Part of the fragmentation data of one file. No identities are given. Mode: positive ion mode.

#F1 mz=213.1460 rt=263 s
mass Abundance
191.1638 45.5
213.1460 100.0

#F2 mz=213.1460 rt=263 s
mass Abundance
84.9602 66.8
92.0249 52.8
213.1465 100.0

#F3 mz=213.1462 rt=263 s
mass Abundance
84.9599 33.1
92.0262 34.2
213.1456 100.0

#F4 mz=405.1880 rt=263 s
mass Abundance
376.1754 61.6
399.2368 23.2
400.2327 82.4
405.1880 100.0

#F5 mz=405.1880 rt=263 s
mass Abundance
92.0271 100.0
405.1907 86.9

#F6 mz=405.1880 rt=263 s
mass Abundance
405.1884 100.0

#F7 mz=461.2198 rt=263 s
mass Abundance
383.2058 100.0

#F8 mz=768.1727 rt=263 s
mass Abundance
399.2368 6.8
400.2327 24.2
405.1880 29.3
406.1907 5.8
461.2198 29.5
462.2227 8.6
749.1993 28.9
750.2014 11.8
768.1727 100.0

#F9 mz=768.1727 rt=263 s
mass Abundance
147.0441 88.9
474.1263 100.0
625.1489 90.0

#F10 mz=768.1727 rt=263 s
mass Abundance
147.0436 62.7
474.1277 70.9
617.1459 100.0
625.1465 70.9

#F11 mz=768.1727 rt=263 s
mass Abundance
474.1286 100.0

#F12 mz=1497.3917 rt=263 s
mass Abundance
405.1880 29.3
406.1907 5.8
461.2198 29.5
462.2227 8.6
749.1993 28.9
750.2014 11.8
768.1727 100.0
768.6741 68.7
769.1754 36.0
769.6768 14.7
770.1699 6.6
775.6592 6.2
776.6600 17.1
777.6594 6.3
1497.3917 49.3
